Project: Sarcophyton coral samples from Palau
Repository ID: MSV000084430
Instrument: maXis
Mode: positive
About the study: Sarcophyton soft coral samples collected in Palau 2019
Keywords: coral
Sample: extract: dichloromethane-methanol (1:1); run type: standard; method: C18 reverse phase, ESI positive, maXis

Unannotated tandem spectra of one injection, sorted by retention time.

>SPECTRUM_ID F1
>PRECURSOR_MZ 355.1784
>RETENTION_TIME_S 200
90.9448 278
121.0721 253
147.0926 349
149.0729 349
158.9506 298
197.1149 295
310.8987 250
339.1793 377
353.1580 548
355.1777 9999
END

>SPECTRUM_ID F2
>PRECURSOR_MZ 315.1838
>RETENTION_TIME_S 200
105.0389 7748
107.0554 8842
131.0574 6659
133.0750 7758
143.0586 6948
145.0748 9843
157.0777 7724
161.0722 6962
163.0520 9999
177.0684 7651
END

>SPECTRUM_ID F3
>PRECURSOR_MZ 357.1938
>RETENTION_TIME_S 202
119.0558 331
147.0530 339
161.0703 351
165.0641 491
178.0761 366
178.9789 316
188.9005 296
217.1023 456
355.1794 1771
357.1930 9999
END

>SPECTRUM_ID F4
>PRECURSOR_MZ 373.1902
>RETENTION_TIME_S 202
100.9376 708
247.9169 1938
297.9731 644
311.9332 597
327.1441 893
331.9401 718
355.1776 1025
355.9424 581
371.1738 3064
373.1889 9999
END

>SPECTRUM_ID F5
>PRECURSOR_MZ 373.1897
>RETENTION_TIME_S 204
100.9370 602
229.9053 643
247.9172 732
271.9171 557
297.9778 633
355.1769 1294
355.9474 588
357.1947 835
371.1752 2551
373.1892 9999
END

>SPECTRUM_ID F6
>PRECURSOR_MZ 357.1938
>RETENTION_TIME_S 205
121.0725 306
157.0746 444
171.1006 457
214.0957 315
217.1053 569
229.9133 310
312.9008 384
355.1772 1440
355.2186 694
357.1937 9999
END

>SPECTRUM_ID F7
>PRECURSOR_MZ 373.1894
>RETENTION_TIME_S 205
205.0348 796
244.9060 922
247.9164 1254
280.9633 892
327.1456 1918
331.1780 833
357.1955 1040
371.1754 3423
371.2037 3008
373.1883 9999
END

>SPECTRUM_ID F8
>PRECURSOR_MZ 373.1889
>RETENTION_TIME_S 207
121.0704 765
243.9220 771
247.9163 1315
313.9297 1019
353.9394 892
355.1787 885
357.1934 2065
371.1720 3762
371.2079 1704
373.1889 9999
END

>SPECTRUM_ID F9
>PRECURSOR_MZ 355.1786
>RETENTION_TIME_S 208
121.0738 317
162.9812 345
180.9015 297
214.9073 325
230.1214 337
270.9302 396
311.1653 400
336.9096 301
339.1930 519
355.1793 9999
END

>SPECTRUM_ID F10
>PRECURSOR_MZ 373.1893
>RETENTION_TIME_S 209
58.9222 997
120.9493 1341
228.8924 696
287.1152 1246
313.9366 689
355.1787 887
357.1965 946
371.1723 6064
371.2056 1936
373.1905 9999
END

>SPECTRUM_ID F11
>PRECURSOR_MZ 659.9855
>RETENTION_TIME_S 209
327.2192 934
339.1845 1836
341.1983 5834
342.2027 1053
343.1752 1022
343.2188 3711
355.1797 9999
356.1791 4318
357.1884 2195
622.0490 950
END

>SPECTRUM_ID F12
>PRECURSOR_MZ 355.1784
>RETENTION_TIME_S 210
90.9455 96
107.0564 123
171.0940 104
217.1064 106
220.9174 97
271.9093 99
327.1418 145
337.1723 170
339.1850 99
355.1786 9999
END

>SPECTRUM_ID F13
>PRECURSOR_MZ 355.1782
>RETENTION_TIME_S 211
133.0726 387
157.0763 296
159.0965 371
175.0514 319
206.9157 296
254.8804 323
329.1587 280
339.1851 479
353.1600 463
355.1790 9999
END

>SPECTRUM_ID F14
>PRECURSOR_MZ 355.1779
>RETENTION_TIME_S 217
105.0400 1396
123.0905 948
140.9965 1471
158.0831 1484
171.0700 1296
181.0681 1284
245.0737 1210
339.1738 910
353.1613 3667
355.1794 9999
END

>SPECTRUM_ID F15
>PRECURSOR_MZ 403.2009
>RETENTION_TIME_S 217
188.0219 1954
315.1517 2184
341.1675 2986
343.2126 2435
355.1787 5790
357.1577 1954
359.1776 9999
377.1905 5175
401.1851 4682
403.2017 8193
END

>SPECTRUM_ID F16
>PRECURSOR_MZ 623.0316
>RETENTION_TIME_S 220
331.9429 852
393.9633 1467
413.9710 848
455.9823 1266
475.9898 1564
477.9846 2695
540.0040 7442
541.0061 824
558.0143 2292
623.0316 9999
END

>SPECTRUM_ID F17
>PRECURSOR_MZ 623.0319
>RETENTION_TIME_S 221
331.9433 1093
393.9624 1795
413.9707 1224
415.9667 1219
455.9824 1650
475.9894 1858
477.9847 3538
540.0039 8214
558.0143 2588
623.0319 9999
END

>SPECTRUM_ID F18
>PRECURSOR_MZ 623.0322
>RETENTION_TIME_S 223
393.9625 1674
413.9704 1249
415.9659 1131
455.9818 1568
475.9891 1661
477.9849 3038
540.0038 7959
541.0054 952
558.0146 2609
623.0314 9999
END

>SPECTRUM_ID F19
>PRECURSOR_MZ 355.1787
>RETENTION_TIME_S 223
95.0562 285
109.0699 321
196.8976 269
223.0412 317
267.9427 277
285.1674 420
292.0362 285
353.1626 626
355.1798 9999
END

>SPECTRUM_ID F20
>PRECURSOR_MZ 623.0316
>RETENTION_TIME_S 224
393.9622 1640
413.9709 1126
415.9663 1155
455.9823 1517
475.9897 1645
477.9846 2895
540.0038 8228
541.0062 918
558.0137 2523
623.0314 9999
END

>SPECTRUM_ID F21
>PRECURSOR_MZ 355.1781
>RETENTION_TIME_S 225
105.0383 68
131.0578 68
149.0694 64
165.0312 70
220.9180 68
312.8968 76
330.9060 80
339.1726 105
353.1605 85
355.1783 9999
END

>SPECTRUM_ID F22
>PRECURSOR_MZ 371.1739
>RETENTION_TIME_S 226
188.0239 1183
311.1500 723
313.1294 275
325.1297 9999
326.1333 1553
327.1346 388
339.1465 2656
340.1490 411
353.1609 251
371.1735 510
END

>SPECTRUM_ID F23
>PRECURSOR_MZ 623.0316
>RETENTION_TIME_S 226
331.9433 809
393.9623 1660
413.9691 984
415.9659 964
455.9821 1480
475.9886 1744
477.9853 2897
540.0038 7818
558.0151 2283
623.0315 9999
END

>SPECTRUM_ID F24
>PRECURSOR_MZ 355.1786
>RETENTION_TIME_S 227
105.0411 336
121.0705 268
143.0607 573
145.0753 296
157.0786 452
163.0512 447
314.1991 756
315.2022 321
353.1606 280
355.1791 9999
END

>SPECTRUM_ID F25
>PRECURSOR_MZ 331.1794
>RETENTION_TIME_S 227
143.0598 5761
157.0764 5707
161.0723 5556
177.0676 7587
185.1104 5903
209.1121 6288
213.1073 9599
227.1250 9999
255.1237 6269
313.1673 5634
END

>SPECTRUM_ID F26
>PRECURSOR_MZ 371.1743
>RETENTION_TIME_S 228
188.0235 1098
311.1496 752
313.1293 334
325.1297 9999
326.1335 1604
339.1458 2329
340.1504 639
353.1622 351
369.1602 329
371.1741 742
END

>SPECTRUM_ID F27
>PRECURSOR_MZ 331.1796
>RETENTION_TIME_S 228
143.0599 5654
157.0759 7397
169.0781 6855
171.0942 7636
177.0684 6806
187.0910 5952
209.1149 5800
213.1086 9999
227.1257 7836
313.1678 6127
END

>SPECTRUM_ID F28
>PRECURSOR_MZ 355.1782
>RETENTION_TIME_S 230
107.0568 399
151.0439 409
162.8932 436
162.9789 399
186.9028 362
303.0804 377
312.8983 399
353.1633 585
355.1776 9999
END

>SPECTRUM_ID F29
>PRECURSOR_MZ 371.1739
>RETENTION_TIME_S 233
188.0231 1091
227.0888 300
247.9137 271
311.1489 1048
325.1295 9999
326.1329 1810
339.1465 2208
340.1506 268
353.1640 459
371.1716 691
END

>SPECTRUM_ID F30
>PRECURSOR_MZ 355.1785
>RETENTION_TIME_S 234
119.0563 878
225.0813 864
281.1794 1380
353.1618 1380
355.1799 9999
END

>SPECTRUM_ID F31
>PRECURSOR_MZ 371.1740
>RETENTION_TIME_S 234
188.0224 1703
227.0872 1144
311.1496 2159
325.1287 9999
326.1332 2873
339.1457 1737
355.9432 1581
369.1599 1144
369.1906 1131
371.1765 5654
END

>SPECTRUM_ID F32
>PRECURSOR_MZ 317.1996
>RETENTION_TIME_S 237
93.0379 5205
105.0400 5517
107.0552 5478
119.0567 7284
133.0740 9999
143.0594 5258
145.0741 6010
157.0773 5561
161.0724 5746
175.0884 6659
END

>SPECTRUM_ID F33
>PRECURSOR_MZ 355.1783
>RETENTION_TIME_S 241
121.0715 276
133.0751 433
162.8933 563
167.0833 283
230.1167 283
241.0502 303
355.1790 9999
END

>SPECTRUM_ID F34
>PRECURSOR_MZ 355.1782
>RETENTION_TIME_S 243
64.9433 694
133.0759 788
151.0826 726
171.0987 841
188.0242 768
309.1664 1283
327.1843 715
337.1672 1367
353.1623 1262
355.1775 9999
END

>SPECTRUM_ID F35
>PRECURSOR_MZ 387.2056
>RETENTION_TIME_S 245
188.9014 958
263.0738 456
285.1678 526
290.9347 438
325.1338 584
327.1847 450
355.1787 590
385.1487 561
385.1852 666
387.2049 9999
END

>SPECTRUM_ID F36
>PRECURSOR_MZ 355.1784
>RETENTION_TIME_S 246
93.0331 434
106.0423 353
107.0557 409
144.9024 666
149.0714 439
176.0930 353
216.9069 500
355.1774 9999
END

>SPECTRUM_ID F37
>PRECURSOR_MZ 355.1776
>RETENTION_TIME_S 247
81.0353 434
102.0631 398
121.0345 434
139.0470 377
180.9068 361
181.1420 356
188.8930 408
198.9166 392
304.9232 356
355.1788 9999
END

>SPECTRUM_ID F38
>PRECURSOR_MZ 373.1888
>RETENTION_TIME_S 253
84.9249 541
288.9185 536
297.9762 636
327.1460 1794
353.1968 707
355.1760 693
355.9438 769
371.1758 1257
371.2129 2325
373.1898 9999
END

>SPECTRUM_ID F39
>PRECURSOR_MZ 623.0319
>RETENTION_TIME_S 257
331.9432 901
393.9633 1801
413.9701 1101
415.9652 1175
455.9821 1590
475.9889 1690
477.9860 3100
540.0038 8344
558.0154 2576
623.0318 9999
END

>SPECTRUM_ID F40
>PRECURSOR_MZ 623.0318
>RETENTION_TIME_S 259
331.9422 1118
393.9626 1773
413.9699 1159
415.9657 1122
455.9828 1560
475.9888 1856
477.9856 3096
540.0038 8477
558.0150 2788
623.0319 9999
END

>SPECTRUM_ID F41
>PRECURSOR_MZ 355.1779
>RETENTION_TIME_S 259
156.9892 207
218.0614 168
289.1298 200
317.7479 168
331.2021 172
353.1624 897
355.1792 9999
END

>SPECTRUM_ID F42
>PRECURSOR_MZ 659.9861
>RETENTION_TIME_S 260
327.1811 1433
339.1777 2951
340.1841 3313
341.1971 9999
342.2014 2807
343.1770 1535
343.2157 3479
355.1779 1850
356.1789 911
357.1901 1043
END

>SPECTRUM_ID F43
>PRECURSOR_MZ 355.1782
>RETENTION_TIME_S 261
90.9417 222
159.0941 254
214.9075 211
220.9153 197
223.0854 218
225.1067 229
331.2000 206
339.1846 608
345.1628 191
355.1774 9999
END

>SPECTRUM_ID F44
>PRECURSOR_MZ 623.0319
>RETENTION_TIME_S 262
393.9625 1799
413.9706 1120
415.9652 1163
455.9826 1746
475.9900 1914
477.9847 3242
540.0035 8409
541.0076 1061
558.0146 2691
623.0313 9999
END

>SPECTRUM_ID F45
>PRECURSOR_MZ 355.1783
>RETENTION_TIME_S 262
95.0525 376
131.0599 370
146.0834 542
212.8293 359
218.8961 381
275.1147 386
309.1665 376
353.1607 1959
355.1787 9999
END

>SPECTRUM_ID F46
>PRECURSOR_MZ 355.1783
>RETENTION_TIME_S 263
121.0748 482
145.0768 708
187.0037 416
204.8659 462
214.8978 467
258.8634 580
270.9264 446
339.1787 452
353.1642 1426
355.1789 9999
END

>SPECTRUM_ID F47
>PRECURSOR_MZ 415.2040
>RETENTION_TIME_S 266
104.0296 391
107.0528 505
117.0428 391
119.0567 9999
120.0593 832
135.0537 1030
161.0724 356
325.2055 332
328.1839 361
END

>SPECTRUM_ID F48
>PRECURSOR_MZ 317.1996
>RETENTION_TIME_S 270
105.0396 8686
119.0566 8847
133.0746 9999
145.0762 9960
147.0556 8915
147.0917 7406
157.0768 8188
161.0718 8525
177.0690 8769
299.1883 7460
END

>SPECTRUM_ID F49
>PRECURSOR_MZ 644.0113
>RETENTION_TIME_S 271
325.2026 8681
326.2028 1922
327.1820 2798
327.2184 9999
328.2253 1872
329.1970 1972
339.1782 1499
340.1871 1399
341.1969 1083
391.1763 1026
END

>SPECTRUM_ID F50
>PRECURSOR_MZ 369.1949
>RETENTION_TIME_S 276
133.0764 1164
163.0494 824
195.0627 1013
197.1205 871
327.1451 824
330.1758 890
339.1845 937
343.1758 1061
353.2028 2016
369.1977 9999
END

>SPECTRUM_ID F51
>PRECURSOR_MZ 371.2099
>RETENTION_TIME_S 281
100.9402 197
120.9473 283
133.0745 179
247.9205 275
297.9764 176
339.1771 315
353.9493 179
369.1536 209
369.1950 2284
371.2103 9999
END

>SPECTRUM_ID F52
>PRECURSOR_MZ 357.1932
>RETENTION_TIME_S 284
90.9457 804
105.0410 1017
139.0515 662
163.0846 591
183.0999 677
209.1149 552
339.1861 2593
355.1779 2607
355.2126 1064
357.1941 9999
END

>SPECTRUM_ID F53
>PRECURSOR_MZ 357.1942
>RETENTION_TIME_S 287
105.0406 424
109.0734 521
119.0561 622
162.8950 590
247.0537 424
269.0541 472
329.1945 961
330.2020 419
355.1794 1616
357.1942 9999
END

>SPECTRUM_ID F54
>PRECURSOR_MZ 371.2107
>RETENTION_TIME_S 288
93.0400 237
214.8936 203
247.9197 364
268.2514 233
271.9195 305
343.1841 203
353.9462 321
355.9430 280
369.1949 3078
371.2104 9999
END

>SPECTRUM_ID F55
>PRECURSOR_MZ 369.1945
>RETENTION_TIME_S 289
58.9245 141
107.0596 173
120.9509 151
124.0576 146
163.0836 132
188.8975 171
247.9123 303
339.1831 206
353.1983 154
369.1941 9999
END

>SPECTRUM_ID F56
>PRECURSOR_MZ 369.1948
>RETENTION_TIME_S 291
145.0738 131
161.1061 132
243.9189 215
247.9172 200
287.9834 126
297.9763 169
306.0358 147
337.1665 243
357.1595 145
369.1944 9999
END

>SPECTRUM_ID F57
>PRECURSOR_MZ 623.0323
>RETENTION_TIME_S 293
393.9632 1672
413.9692 1001
415.9669 1105
455.9818 1498
475.9895 1709
477.9846 3100
540.0038 7840
541.0058 887
558.0147 2638
623.0322 9999
END

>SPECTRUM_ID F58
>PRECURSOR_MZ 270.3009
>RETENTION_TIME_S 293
85.0683 107
102.0984 120
142.0517 101
143.0572 123
147.0909 109
159.0908 122
184.1841 324
186.2010 3147
187.2034 387
270.3019 9999
END

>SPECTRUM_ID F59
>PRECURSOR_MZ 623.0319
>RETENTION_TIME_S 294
331.9438 1020
393.9632 1922
413.9702 1239
455.9818 1562
475.9892 1876
477.9844 3109
540.0042 8358
541.0057 1117
558.0150 2963
623.0311 9999
END

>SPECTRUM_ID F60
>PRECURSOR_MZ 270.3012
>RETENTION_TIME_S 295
102.0961 234
160.8988 65
173.1107 69
184.1846 166
186.2007 2873
187.2018 251
197.1105 80
199.1274 77
253.1787 74
270.3010 9999
END

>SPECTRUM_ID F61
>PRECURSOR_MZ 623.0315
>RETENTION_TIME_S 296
393.9626 2035
413.9695 1265
415.9664 1150
455.9821 1752
475.9897 2064
477.9845 3232
540.0038 9290
541.0067 972
558.0147 2889
623.0317 9999
END

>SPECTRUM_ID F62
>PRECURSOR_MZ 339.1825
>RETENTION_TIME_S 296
117.0409 415
121.0361 638
157.0828 428
160.8964 453
185.1067 527
188.8971 676
265.0866 533
321.1698 539
329.1735 608
339.1807 9999
END

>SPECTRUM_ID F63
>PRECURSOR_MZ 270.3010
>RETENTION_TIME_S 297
85.0676 169
102.0960 123
107.0558 110
132.9015 109
143.0578 115
150.9132 91
184.1846 379
186.2005 3125
187.2030 396
270.3008 9999
END

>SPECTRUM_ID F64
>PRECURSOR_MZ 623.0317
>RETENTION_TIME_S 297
331.9447 953
393.9632 1678
413.9696 1113
415.9648 1096
455.9831 1544
475.9897 1595
477.9853 3044
540.0042 7771
558.0147 2561
623.0318 9999
END

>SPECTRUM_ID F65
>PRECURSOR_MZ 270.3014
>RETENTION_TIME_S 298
102.0947 292
105.0384 130
159.0947 160
160.8985 205
184.1814 261
186.2005 3322
187.2069 256
188.8979 255
253.1750 167
270.3013 9999
END

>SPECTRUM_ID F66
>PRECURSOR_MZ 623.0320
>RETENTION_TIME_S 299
393.9630 1832
413.9708 1248
415.9652 1088
455.9819 1652
475.9893 1969
477.9853 3146
540.0038 8262
541.0071 967
558.0156 2808
623.0319 9999
END

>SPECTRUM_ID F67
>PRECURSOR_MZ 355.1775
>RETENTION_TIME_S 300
101.9286 562
121.0352 584
151.0481 517
161.0707 509
167.0851 584
183.0948 614
250.9211 547
353.1594 517
355.1790 9999
END

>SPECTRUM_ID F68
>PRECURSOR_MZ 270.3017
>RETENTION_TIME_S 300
105.0389 300
119.0592 320
132.9017 334
174.8773 393
184.1847 375
186.2020 3064
187.2044 547
213.1447 407
228.9655 273
270.3018 9999
END

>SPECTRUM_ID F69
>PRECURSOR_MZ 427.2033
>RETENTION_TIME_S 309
187.0508 408
197.1094 245
232.9473 224
335.1507 501
339.1840 221
367.1790 9999
368.1838 1586
369.1908 316
395.1740 382
427.2022 5859
END

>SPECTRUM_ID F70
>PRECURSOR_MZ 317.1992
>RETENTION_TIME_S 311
105.0389 7636
107.0554 5195
119.0570 9169
121.0719 4426
133.0740 9999
145.0747 7680
159.0933 6367
161.0730 7909
173.1098 4023
175.0874 4143
END

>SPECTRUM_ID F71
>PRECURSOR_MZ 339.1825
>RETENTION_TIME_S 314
88.9169 514
93.0394 495
95.0526 488
187.1290 778
188.8989 528
240.8924 613
250.9586 607
287.1110 488
337.1682 1016
339.1830 9999
END

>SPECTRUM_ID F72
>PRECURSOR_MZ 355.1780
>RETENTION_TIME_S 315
143.0579 826
175.0915 658
197.9285 482
355.1783 9999
END

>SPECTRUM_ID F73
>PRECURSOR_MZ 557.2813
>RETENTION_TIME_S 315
227.9368 179
242.9347 155
339.1819 209
371.1346 161
409.2607 1177
410.2556 187
513.2957 218
557.2820 9999
END

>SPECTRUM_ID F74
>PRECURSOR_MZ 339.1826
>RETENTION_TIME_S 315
109.0379 541
121.0750 554
131.0605 594
148.0587 455
188.8962 521
226.8913 449
252.9333 501
260.8586 574
337.1640 666
339.1849 9999
END

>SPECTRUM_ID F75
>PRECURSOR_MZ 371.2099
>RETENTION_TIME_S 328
133.0741 611
188.8980 534
214.8964 673
252.9358 534
272.9345 680
283.0932 479
293.8931 486
311.9374 805
369.1919 1380
371.2099 9999
END

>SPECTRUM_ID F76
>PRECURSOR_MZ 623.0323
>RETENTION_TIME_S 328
393.9642 1827
413.9703 1450
415.9671 1170
455.9815 1895
475.9895 1854
477.9845 3403
540.0042 8658
541.0060 1120
558.0156 2656
623.0325 9999
END

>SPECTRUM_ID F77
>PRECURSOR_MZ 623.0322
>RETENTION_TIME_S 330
331.9431 1067
393.9639 1830
413.9703 1057
415.9657 1257
455.9810 1533
475.9883 1932
477.9857 2967
540.0033 8207
558.0154 2525
623.0322 9999
END

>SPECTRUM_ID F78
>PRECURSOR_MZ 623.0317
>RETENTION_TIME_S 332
393.9624 2012
413.9696 1104
415.9659 987
455.9821 1516
475.9902 1815
477.9847 3168
540.0037 8101
541.0067 979
558.0149 2527
623.0322 9999
END

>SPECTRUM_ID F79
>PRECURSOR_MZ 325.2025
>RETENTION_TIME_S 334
91.0210 411
145.0731 417
157.0789 449
163.0469 366
171.0714 862
180.0763 2015
182.0721 368
189.0842 1885
190.0862 547
325.2017 9999
END

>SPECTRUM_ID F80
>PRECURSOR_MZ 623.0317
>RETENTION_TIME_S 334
325.2027 3399
393.9630 1775
413.9699 1089
415.9643 969
455.9818 1553
475.9894 1948
477.9854 3193
540.0034 8554
558.0153 2706
623.0319 9999
END

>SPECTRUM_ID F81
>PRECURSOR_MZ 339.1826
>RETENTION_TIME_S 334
105.0391 1152
109.0712 738
160.0654 687
180.0832 628
189.0839 1182
193.1360 687
209.0575 628
311.1819 702
337.1909 657
339.1814 9999
END

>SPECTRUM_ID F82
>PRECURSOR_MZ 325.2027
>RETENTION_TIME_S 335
107.0554 304
119.0593 331
145.0328 296
155.0467 356
171.0710 950
180.0762 1251
181.0798 303
183.0097 301
189.0816 2317
325.2024 9999
END

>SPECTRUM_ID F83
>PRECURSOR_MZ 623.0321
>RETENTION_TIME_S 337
393.9631 1821
413.9708 1086
415.9664 1223
455.9826 1411
475.9894 1602
477.9846 3147
540.0034 7694
541.0057 1001
558.0151 2675
623.0313 9999
END

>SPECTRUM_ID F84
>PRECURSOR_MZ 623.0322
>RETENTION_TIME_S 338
393.9635 1798
413.9706 1249
415.9654 1165
455.9828 1815
475.9892 1616
477.9851 3141
540.0038 8481
541.0079 935
558.0151 2739
623.0320 9999
END

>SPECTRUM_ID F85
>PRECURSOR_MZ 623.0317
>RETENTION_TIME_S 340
331.9425 1203
393.9635 1833
413.9712 1174
415.9654 1081
455.9834 1639
475.9903 2004
477.9848 3035
540.0041 8340
558.0151 2508
623.0317 9999
END

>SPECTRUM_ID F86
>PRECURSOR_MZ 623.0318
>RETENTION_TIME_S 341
331.9417 908
393.9630 1680
413.9701 1218
415.9659 1221
455.9819 1530
475.9899 1760
477.9848 3431
540.0040 8145
558.0161 2772
623.0320 9999
END

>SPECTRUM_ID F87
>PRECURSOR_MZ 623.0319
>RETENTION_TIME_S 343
393.9632 2030
413.9704 1103
415.9662 1344
455.9827 1752
475.9896 2137
477.9853 3381
540.0045 9305
541.0063 1022
558.0145 3025
623.0317 9999
END

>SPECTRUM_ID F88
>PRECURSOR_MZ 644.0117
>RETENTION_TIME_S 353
149.0719 492
163.0505 446
313.1581 475
325.2025 9999
326.2072 3171
327.2147 1535
339.1837 492
341.1993 1398
601.2897 609
644.0134 1135
END

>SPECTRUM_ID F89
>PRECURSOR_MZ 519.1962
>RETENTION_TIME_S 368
271.0826 55
289.0905 62
371.1736 1521
372.1780 433
519.1959 9999
END

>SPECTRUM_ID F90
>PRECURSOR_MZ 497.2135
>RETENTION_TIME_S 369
83.0512 1781
84.0545 101
101.0652 1001
102.0679 168
148.9982 9999
150.0014 939
167.0101 289
231.0869 121
END

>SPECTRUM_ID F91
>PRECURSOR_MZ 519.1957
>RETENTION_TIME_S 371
271.0800 73
289.0919 67
371.1746 1681
372.1781 425
373.1811 83
519.1957 9999
END

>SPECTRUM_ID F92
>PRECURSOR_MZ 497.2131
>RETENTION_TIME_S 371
83.0516 1802
84.0548 134
101.0649 1180
148.9983 9999
150.0025 800
167.0118 280
231.0825 161
END

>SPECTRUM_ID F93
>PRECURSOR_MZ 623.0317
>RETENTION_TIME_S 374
393.9627 1663
413.9712 1154
415.9663 1068
455.9824 1609
475.9902 1688
477.9851 3088
540.0037 8603
541.0070 900
558.0148 2729
623.0320 9999
END

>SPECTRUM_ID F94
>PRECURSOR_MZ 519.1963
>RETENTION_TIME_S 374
145.0745 169
176.9850 87
273.0842 91
326.8545 82
371.1760 1525
372.1755 381
437.1171 89
475.2086 82
517.3622 223
519.1957 9999
END

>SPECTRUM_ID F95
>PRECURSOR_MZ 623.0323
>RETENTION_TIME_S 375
393.9633 1957
413.9705 1203
415.9669 1235
455.9825 1609
475.9906 1697
477.9850 3178
540.0045 8799
541.0059 1007
558.0160 2811
623.0321 9999
END

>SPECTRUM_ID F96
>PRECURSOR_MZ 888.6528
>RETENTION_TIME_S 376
104.0755 3308
184.0527 2400
226.9336 620
353.2023 583
482.3574 3405
483.3601 1293
510.3879 3610
511.3932 1160
870.6398 1137
888.6516 9999
END

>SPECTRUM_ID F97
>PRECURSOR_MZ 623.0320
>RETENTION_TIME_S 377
393.9630 1842
413.9698 1157
415.9667 1182
455.9828 1448
475.9898 1837
477.9844 2915
540.0040 7741
541.0066 982
558.0146 2845
623.0319 9999
END

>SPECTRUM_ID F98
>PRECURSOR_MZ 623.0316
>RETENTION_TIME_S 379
393.9630 1745
413.9715 1303
415.9657 1081
455.9823 1791
475.9896 1831
477.9856 3227
540.0035 8913
541.0075 1037
558.0153 2827
623.0315 9999
END

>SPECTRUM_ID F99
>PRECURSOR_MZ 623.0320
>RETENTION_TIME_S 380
331.9431 902
393.9632 2118
413.9692 1204
415.9658 1229
455.9818 1581
475.9902 1727
477.9852 3127
540.0035 8416
558.0161 2859
623.0315 9999
END

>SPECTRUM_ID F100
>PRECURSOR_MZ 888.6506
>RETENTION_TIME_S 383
104.0769 4587
184.0518 2568
368.0457 758
464.3573 765
482.3574 2005
483.3609 1039
510.3924 2776
573.3597 583
870.6360 751
888.6514 9999
END
